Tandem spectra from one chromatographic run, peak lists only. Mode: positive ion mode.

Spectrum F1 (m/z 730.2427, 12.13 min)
"Peak m/z","abundance"
"99.118","13"
"120.085","16"
"159.114","13"
"179.178","13"
"180.060","13"
"183.985","17"
"184.039","15"
"184.069","53"
"198.082","15"
"243.044","13"
"307.310","19"
"337.162","18"
"337.258","14"
"338.263","13"
"339.159","25"
"339.302","16"
"355.269","39"
"356.264","15"
"395.351","13"
"446.121","18"
"471.895","14"
"506.405","17"
"555.951","19"
"593.180","19"
"627.418","13"
"653.289","13"
"685.433","17"
"686.431","52"
"704.474","16"
"709.373","14"
"714.763","13"
"725.282","13"
"727.476","100"
"727.789","16"
"727.977","15"
"728.487","23"

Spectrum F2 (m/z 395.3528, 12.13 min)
"Peak m/z","abundance"
"89.062","8"
"90.975","6"
"112.077","8"
"113.077","5"
"147.062","5"
"175.151","5"
"189.024","4"
"189.166","4"
"227.142","4"
"227.958","3"
"259.993","6"
"282.930","5"
"314.945","4"
"343.002","4"
"352.066","5"
"354.947","5"
"393.206","8"
"395.349","100"

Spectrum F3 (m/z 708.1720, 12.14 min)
"Peak m/z","abundance"
"133.067","2"
"207.031","4"
"223.067","5"
"224.064","4"
"225.040","8"
"226.047","3"
"227.041","3"
"232.123","2"
"281.046","2"
"287.006","2"
"299.059","7"
"300.064","4"
"301.064","5"
"302.063","3"
"343.012","3"
"356.072","3"
"357.074","7"
"358.068","4"
"359.030","2"
"360.024","3"
"361.027","5"
"371.101","5"
"372.099","6"
"373.101","7"
"374.098","9"
"375.089","3"
"431.089","4"
"448.116","6"
"449.117","4"
"495.270","6"
"663.446","2"
"705.206","3"
"705.461","3"
"706.149","3"
"706.191","4"
"708.169","100"

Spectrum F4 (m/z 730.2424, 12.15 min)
"Peak m/z","abundance"
"81.071","10"
"125.001","8"
"139.074","10"
"184.074","21"
"185.078","14"
"190.899","9"
"281.099","12"
"283.041","9"
"294.329","14"
"311.262","10"
"316.704","12"
"335.131","15"
"353.270","11"
"355.271","33"
"356.258","9"
"375.220","10"
"401.267","11"
"425.749","9"
"433.242","14"
"439.922","11"
"452.328","11"
"453.363","9"
"578.360","10"
"685.385","12"
"685.428","29"
"686.433","31"
"693.535","12"
"695.496","10"
"697.330","14"
"719.521","11"
"727.472","100"
"727.979","55"
"728.474","28"
"728.522","18"
"728.705","9"
"730.244","86"

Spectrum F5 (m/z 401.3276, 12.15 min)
"Peak m/z","abundance"
"80.113","11"
"80.948","8"
"85.102","26"
"121.864","10"
"131.002","8"
"140.985","10"
"147.012","8"
"154.993","10"
"166.989","31"
"167.979","10"
"168.981","17"
"170.009","9"
"175.025","9"
"191.020","37"
"193.016","37"
"199.064","17"
"203.020","29"
"205.039","16"
"208.980","9"
"215.033","8"
"217.035","9"
"218.044","14"
"219.048","19"
"220.996","21"
"221.049","15"
"222.052","22"
"233.052","9"
"241.031","9"
"251.099","10"
"314.165","9"
"370.099","13"
"385.273","9"
"399.227","16"
"399.272","31"
"399.356","29"
"401.331","100"

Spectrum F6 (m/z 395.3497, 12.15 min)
"Peak m/z","abundance"
"115.083","5"
"115.966","4"
"135.119","5"
"158.993","3"
"170.108","5"
"199.025","5"
"209.019","6"
"217.881","3"
"225.067","2"
"226.900","2"
"237.864","8"
"261.256","5"
"261.740","3"
"262.318","5"
"299.057","9"
"379.316","5"
"393.200","3"
"393.242","8"
"395.347","100"

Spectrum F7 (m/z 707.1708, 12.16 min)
"Peak m/z","abundance"
"167.054","3"
"207.031","3"
"223.065","4"
"224.067","5"
"225.044","5"
"226.047","3"
"267.001","3"
"268.974","2"
"281.052","3"
"285.012","2"
"286.004","3"
"287.005","3"
"288.009","3"
"297.082","4"
"299.059","3"
"299.084","3"
"300.062","4"
"356.067","6"
"357.066","5"
"359.030","3"
"361.033","4"
"371.095","6"
"372.101","11"
"373.101","12"
"374.096","4"
"429.085","2"
"430.097","2"
"445.128","3"
"447.120","7"
"448.125","3"
"663.475","5"
"669.173","3"
"704.218","3"
"705.470","4"
"705.529","4"
"707.167","100"

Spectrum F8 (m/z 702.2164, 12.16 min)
"Peak m/z","abundance"
"149.046","22"
"167.055","10"
"207.031","15"
"223.063","27"
"224.067","12"
"225.042","31"
"226.043","10"
"265.021","9"
"267.001","13"
"267.994","9"
"281.051","39"
"285.008","35"
"286.011","13"
"287.008","9"
"297.082","31"
"298.085","16"
"299.064","69"
"300.067","24"
"301.066","13"
"355.070","92"
"356.073","17"
"357.065","18"
"359.027","28"
"360.034","12"
"371.101","100"
"372.100","43"
"373.100","19"
"429.088","26"
"430.085","13"
"431.089","17"
"445.113","35"
"446.117","12"
"519.142","9"
"699.445","11"
"699.556","10"
"700.503","10"

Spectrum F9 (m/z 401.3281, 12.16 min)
"Peak m/z","abundance"
"75.047","9"
"101.068","9"
"106.970","8"
"131.007","10"
"132.964","7"
"143.015","9"
"148.983","10"
"149.947","13"
"166.987","11"
"170.993","8"
"190.902","13"
"191.024","17"
"192.052","10"
"206.024","10"
"206.042","9"
"207.030","9"
"219.013","9"
"219.050","25"
"220.932","9"
"221.025","11"
"222.058","10"
"233.112","10"
"258.132","8"
"259.066","8"
"261.171","12"
"297.198","9"
"325.191","8"
"342.103","8"
"343.140","8"
"381.301","11"
"385.279","10"
"399.162","10"
"399.251","7"
"399.297","31"
"399.345","15"
"401.331","100"

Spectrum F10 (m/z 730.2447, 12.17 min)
"Peak m/z","abundance"
"86.105","4"
"184.079","8"
"185.892","4"
"204.083","5"
"241.067","4"
"267.134","4"
"293.314","4"
"324.807","5"
"334.819","5"
"336.340","8"
"364.180","4"
"365.276","5"
"372.110","6"
"387.798","4"
"400.241","4"
"462.175","5"
"472.421","5"
"492.350","5"
"533.332","6"
"550.088","4"
"669.147","5"
"669.621","4"
"673.467","5"
"685.436","18"
"686.436","12"
"687.472","5"
"704.475","8"
"712.965","6"
"727.475","100"
"727.613","5"
"727.873","4"
"727.977","77"
"728.390","8"
"728.480","39"
"728.547","5"
"730.244","18"

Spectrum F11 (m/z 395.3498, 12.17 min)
"Peak m/z","abundance"
"137.137","9"
"176.984","9"
"185.010","8"
"194.159","11"
"211.013","9"
"219.031","6"
"261.029","10"
"302.145","9"
"348.747","7"
"351.246","9"
"377.134","10"
"378.198","6"
"379.316","12"
"393.210","6"
"393.266","5"
"393.338","7"
"395.349","100"

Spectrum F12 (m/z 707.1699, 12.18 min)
"Peak m/z","abundance"
"117.058","8"
"184.079","9"
"197.057","10"
"210.031","9"
"213.123","9"
"223.063","16"
"225.038","11"
"227.042","10"
"266.282","13"
"266.997","10"
"281.049","9"
"285.012","11"
"299.064","19"
"301.061","18"
"355.068","16"
"356.068","13"
"360.027","9"
"372.127","15"
"373.108","11"
"396.349","14"
"430.129","9"
"431.091","12"
"432.094","8"
"447.118","13"
"468.845","9"
"495.259","10"
"537.287","8"
"607.382","21"
"639.534","8"
"661.140","8"
"703.586","12"
"704.420","8"
"704.522","9"
"705.416","14"
"705.516","12"
"707.172","100"

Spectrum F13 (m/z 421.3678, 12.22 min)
"Peak m/z","abundance"
"109.103","6"
"127.961","3"
"157.012","5"
"199.037","4"
"208.964","2"
"221.033","4"
"223.059","2"
"229.015","7"
"242.008","3"
"269.137","4"
"293.844","5"
"315.138","3"
"316.133","3"
"326.027","3"
"346.357","3"
"357.175","3"
"361.191","2"
"367.337","3"
"371.194","5"
"372.213","3"
"399.256","6"
"399.326","10"
"402.325","3"
"408.831","5"
"413.283","4"
"419.249","4"
"421.366","100"

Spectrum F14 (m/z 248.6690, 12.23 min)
"Peak m/z","abundance"
"80.954","12"
"83.080","8"
"124.087","100"
"125.090","22"
"126.030","4"
"144.980","7"
"148.085","23"
"159.032","10"
"162.044","6"
"173.019","8"
"189.115","21"
"191.005","8"
"194.025","9"
"205.025","8"
"206.124","9"
"219.025","7"
"247.119","6"
"247.168","41"

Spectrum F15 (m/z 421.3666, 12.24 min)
"Peak m/z","abundance"
"85.103","12"
"89.058","16"
"125.000","12"
"125.132","11"
"194.917","5"
"215.018","10"
"216.989","8"
"221.040","10"
"227.966","16"
"265.296","14"
"272.123","8"
"275.160","19"
"294.933","9"
"296.864","15"
"313.180","11"
"330.830","10"
"343.201","8"
"353.168","9"
"363.185","11"
"372.214","19"
"385.220","12"
"401.318","11"
"403.286","12"
"405.317","6"
"419.146","12"
"419.202","15"
"419.286","39"
"419.374","11"
"421.362","100"

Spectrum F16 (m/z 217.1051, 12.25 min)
"Peak m/z","abundance"
"80.945","5"
"102.057","8"
"133.928","12"
"135.964","10"
"147.091","10"
"151.940","7"
"174.961","7"
"175.084","6"
"176.946","8"
"192.978","15"
"215.014","9"
"217.104","100"

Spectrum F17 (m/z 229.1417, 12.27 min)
"Peak m/z","abundance"
"83.085","6"
"119.978","8"
"145.952","6"
"149.084","5"
"187.919","6"
"219.039","6"
"229.142","100"

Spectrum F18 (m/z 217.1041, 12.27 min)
"Peak m/z","abundance"
"80.947","10"
"122.071","9"
"133.929","8"
"151.002","7"
"151.942","22"
"171.111","6"
"173.099","9"
"176.060","13"
"176.107","12"
"200.117","10"
"217.104","100"

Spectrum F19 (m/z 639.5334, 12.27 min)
"Peak m/z","abundance"
"85.029","4"
"222.972","5"
"249.237","5"
"259.092","6"
"263.151","7"
"264.186","9"
"267.127","6"
"286.816","5"
"312.904","5"
"313.236","6"
"319.258","5"
"321.086","4"
"331.190","5"
"339.286","5"
"371.040","5"
"384.319","5"
"414.348","5"
"424.274","8"
"425.282","4"
"450.404","5"
"488.321","5"
"512.221","5"
"548.729","5"
"561.363","6"
"588.300","7"
"592.758","6"
"603.437","5"
"604.457","8"
"605.402","12"
"605.443","8"
"633.152","5"
"636.151","7"
"636.419","9"
"636.503","10"
"637.337","6"
"639.532","100"

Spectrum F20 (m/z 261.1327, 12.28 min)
"Peak m/z","abundance"
"80.951","16"
"85.101","27"
"118.971","15"
"143.146","23"
"162.982","18"
"164.106","21"
"165.162","12"
"190.095","12"
"192.876","29"
"212.879","23"
"218.851","22"
"234.896","29"
"243.083","16"
"244.171","21"
"261.133","100"

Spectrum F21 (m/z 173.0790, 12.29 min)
"Peak m/z","abundance"
"130.063","15"
"150.013","14"
"173.078","100"

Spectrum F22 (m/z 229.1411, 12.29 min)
"Peak m/z","abundance"
"90.979","8"
"114.092","8"
"128.966","5"
"145.953","5"
"153.136","5"
"184.889","4"
"186.106","6"
"189.094","4"
"229.139","100"

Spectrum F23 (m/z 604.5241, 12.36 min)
"Peak m/z","abundance"
"96.089","2"
"113.084","3"
"169.101","2"
"177.161","3"
"190.905","2"
"195.139","2"
"214.006","2"
"243.215","2"
"293.252","2"
"303.227","2"
"307.252","3"
"334.226","2"
"346.782","3"
"348.274","2"
"352.251","2"
"366.265","3"
"367.246","2"
"377.298","3"
"382.803","3"
"383.137","3"
"401.282","3"
"420.404","4"
"492.417","3"
"521.437","4"
"522.527","3"
"533.015","2"
"553.236","3"
"566.991","3"
"584.497","3"
"586.412","3"
"586.497","4"
"590.487","2"
"601.475","10"
"602.494","2"
"602.906","2"
"604.524","100"

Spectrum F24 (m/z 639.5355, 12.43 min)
"Peak m/z","abundance"
"97.102","6"
"124.126","4"
"165.125","5"
"179.176","4"
"184.878","5"
"189.172","5"
"229.145","7"
"233.223","5"
"245.236","6"
"266.289","7"
"269.238","8"
"270.229","5"
"295.225","5"
"311.284","5"
"315.190","6"
"331.255","6"
"347.170","5"
"361.152","5"
"363.247","5"
"375.380","5"
"425.932","6"
"466.412","7"
"527.405","5"
"540.510","5"
"540.573","7"
"543.483","5"
"544.483","8"
"545.501","6"
"561.431","5"
"574.971","5"
"603.458","11"
"605.442","9"
"615.759","7"
"618.513","5"
"637.578","8"
"639.528","100"

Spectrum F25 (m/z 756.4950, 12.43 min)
"Peak m/z","abundance"
"87.043","4"
"184.075","27"
"191.145","3"
"284.807","3"
"287.171","4"
"298.263","2"
"337.265","5"
"346.241","2"
"389.886","3"
"392.302","3"
"405.222","2"
"417.241","3"
"418.754","2"
"480.344","3"
"517.236","2"
"561.154","3"
"602.477","2"
"613.417","2"
"647.380","3"
"710.452","2"
"713.172","3"
"716.428","3"
"732.912","3"
"733.495","9"
"733.992","6"
"741.546","2"
"746.996","2"
"752.560","2"
"753.509","3"
"753.785","3"
"754.023","13"
"754.523","8"
"756.493","100"

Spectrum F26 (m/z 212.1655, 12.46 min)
"Peak m/z","abundance"
"130.045","51"
"130.085","100"
"151.068","51"
"155.118","48"

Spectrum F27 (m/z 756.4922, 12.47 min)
"Peak m/z","abundance"
"80.948","6"
"101.075","3"
"107.088","4"
"117.095","3"
"175.142","5"
"184.073","36"
"196.091","3"
"214.137","4"
"267.169","4"
"282.283","4"
"353.224","3"
"364.263","5"
"385.244","3"
"396.268","3"
"438.806","4"
"558.200","3"
"587.065","3"
"622.438","3"
"661.471","4"
"710.496","5"
"733.496","5"
"734.000","9"
"734.487","4"
"735.006","4"
"753.411","4"
"753.564","4"
"753.731","3"
"754.033","7"
"754.513","18"
"756.491","100"

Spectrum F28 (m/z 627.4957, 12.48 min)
"Peak m/z","abundance"
"107.085","11"
"136.151","6"
"184.897","9"
"209.010","7"
"215.161","7"
"223.064","10"
"266.989","7"
"280.232","9"
"281.235","7"
"303.207","7"
"303.231","9"
"308.813","9"
"316.187","7"
"330.255","9"
"363.014","7"
"371.097","9"
"378.210","10"
"446.133","7"
"458.881","8"
"522.480","9"
"525.440","11"
"562.480","7"
"567.583","8"
"581.535","13"
"609.494","9"
"611.523","7"
"624.043","8"
"624.386","9"
"624.460","10"
"624.695","7"
"625.206","8"
"625.379","14"
"625.424","38"
"625.481","78"
"625.965","9"
"627.492","100"

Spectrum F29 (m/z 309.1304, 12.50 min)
"Peak m/z","abundance"
"90.981","13"
"137.135","19"
"138.908","10"
"184.890","11"
"189.956","16"
"197.152","10"
"226.212","12"
"233.151","7"
"243.852","10"
"279.154","9"
"290.180","6"
"307.154","9"
"307.217","14"
"309.132","100"

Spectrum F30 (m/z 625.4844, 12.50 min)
"Peak m/z","abundance"
"115.074","6"
"132.984","6"
"147.017","10"
"153.148","8"
"177.115","7"
"179.104","11"
"190.998","7"
"205.119","7"
"223.072","8"
"226.944","6"
"237.151","7"
"247.165","6"
"251.246","6"
"273.057","6"
"305.243","6"
"306.254","8"
"317.208","7"
"340.211","7"
"341.022","7"
"346.251","6"
"348.186","7"
"405.278","9"
"423.014","6"
"467.297","6"
"484.910","10"
"601.041","6"
"607.461","13"
"609.502","8"
"622.035","7"
"622.434","7"
"622.947","7"
"623.015","11"
"623.471","22"
"623.550","9"
"623.940","10"
"625.479","100"

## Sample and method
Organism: Mus musculus
Mass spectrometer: maXis
Sample: time: 11 months; extract: ethanol-water (9:1); genotype: wild type; treatment: high-fat diet; health: NASH, obesity, HCC; antibiotics: none; material: feces; method: reverse phase C18, ESI positive, maXis Impact HD; strain: C57Bl/6
Data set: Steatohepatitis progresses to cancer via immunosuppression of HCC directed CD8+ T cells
